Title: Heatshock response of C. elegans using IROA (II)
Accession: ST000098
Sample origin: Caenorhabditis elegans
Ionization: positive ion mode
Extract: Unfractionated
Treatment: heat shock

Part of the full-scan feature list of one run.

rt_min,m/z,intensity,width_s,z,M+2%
0.76,315.2415,3.3e6,3,-,-
0.76,131.1454,2.9e6,4,-,-
0.76,320.2582,2.1e6,3,-,-
0.76,313.2347,2.1e6,3,-,-
0.76,132.1488,1.9e6,4,-,-
0.76,321.2618,1.8e6,2,-,-
0.76,119.1357,7.1e6,2,-,-
0.77,136.1065,1.3e7,4,-,-
0.77,138.1140,9.2e6,1,-,-
0.77,133.0972,7.5e6,3,-,-
0.77,116.0707,5.8e6,3,-,-
0.77,137.1107,2.8e6,3,-,-
0.77,217.2024,2.4e6,3,-,-
0.77,134.1004,2.1e6,3,-,-
0.77,120.0841,1.8e6,3,-,-
0.77,115.0867,1.7e6,3,-,-
0.77,131.0897,7.5e6,2,1,-
0.77,122.0577,2.2e6,3,-,-
0.78,90.9766,1.6e7,1,-,-
0.78,157.0834,1.3e7,2,1,-
0.78,160.0958,2.7e6,4,-,-
0.79,155.0790,2.2e6,4,-,-
0.79,164.9205,1.9e6,2,-,-
0.79,157.0835,1.3e7,4,1,6
0.79,135.1033,2.9e6,4,-,-
0.79,177.0611,2.0e6,4,-,-
0.79,180.8944,1.7e6,2,-,-
0.80,169.0948,1.4e7,6,-,-
0.80,192.0800,3.3e6,5,1,-
0.80,259.0641,2.4e6,5,-,-
0.80,173.0576,2.4e6,6,-,-
0.80,333.0715,2.3e6,3,-,-
0.80,514.8754,1.8e6,4,-,-
0.80,182.0779,1.7e6,4,-,-
0.80,174.1673,1.3e7,6,-,-
0.80,175.1150,9.3e6,5,-,-
0.80,111.0893,3.6e6,4,-,-
0.80,343.0254,3.4e6,3,1,-
0.80,327.0514,2.9e6,4,-,-
0.80,172.1605,2.8e6,6,-,-
0.80,170.1538,2.7e6,6,-,-
0.80,196.0935,2.5e6,5,-,-
0.80,349.0455,2.1e6,3,-,-
0.81,158.9641,1.7e7,4,-,-
0.81,191.0767,1.1e7,5,-,-
0.81,197.0968,7.4e6,5,-,-
0.81,378.9003,5.3e6,4,1,7
0.81,310.9127,4.9e6,4,1,7
0.81,213.0707,4.7e6,4,-,-
0.81,446.8877,4.6e6,4,1,7
0.81,170.0981,4.5e6,6,-,-
0.81,115.1028,3.8e6,4,-,-
0.81,174.1116,3.8e6,6,-,-
0.81,462.8616,3.6e6,4,-,-
0.81,362.9262,3.4e6,4,1,-
0.81,430.9139,2.7e6,4,1,-
0.81,294.9389,2.5e6,4,-,-
0.81,212.0674,1.9e6,4,-,-
0.81,530.8493,1.7e6,4,-,-
0.82,207.0507,7.4e6,5,-,-
0.82,185.0687,2.9e6,5,-,-
0.82,208.0540,2.1e6,5,-,-
0.83,232.8966,1.4e7,2,-,-
0.83,248.8705,1.1e7,2,-,-
0.83,96.9219,7.9e6,2,-,-
0.83,216.9227,7.2e6,2,-,-
0.83,234.8938,5.0e6,2,-,-
0.83,250.8679,4.7e6,2,-,-
0.83,80.9479,3.9e6,2,-,-
0.83,98.9188,2.6e6,2,-,-
0.83,218.9198,2.3e6,2,-,-
0.83,171.1572,2.1e6,6,-,-
0.83,368.8715,1.9e6,2,-,-
0.84,169.1505,1.3e7,6,-,-
0.84,114.8928,7.8e6,2,-,-
0.84,264.8444,7.6e6,2,-,-
0.84,173.1640,4.9e6,6,-,-
0.84,266.8419,3.5e6,2,-,-
0.84,191.0887,2.1e6,5,-,-
0.84,384.8454,1.8e6,2,-,-
0.84,223.0246,1.6e6,4,-,-
0.84,106.9506,1.6e7,4,-,-
0.84,174.9381,1.1e7,4,-,-
0.84,274.8732,1.1e7,3,1,22
0.84,190.9120,1.1e7,4,-,-
0.84,191.1445,6.6e6,4,-,-
0.84,326.8867,4.5e6,4,-,-
0.84,394.8743,4.1e6,4,-,-
0.84,244.9236,3.3e6,4,-,-
0.84,190.1412,3.0e6,5,-,-
0.84,206.8860,2.7e6,2,-,-
0.84,194.9197,2.5e6,2,-,-
0.84,410.8480,2.2e6,4,-,-
0.84,478.8356,1.9e6,2,-,-
0.84,178.9457,1.9e6,3,-,-
0.84,342.8606,1.8e6,4,-,-
0.85,184.1211,8.1e6,5,-,-
0.85,185.1245,2.8e6,4,-,-
0.85,165.9878,2.0e6,2,-,-
0.86,187.1706,1.8e7,2,-,-
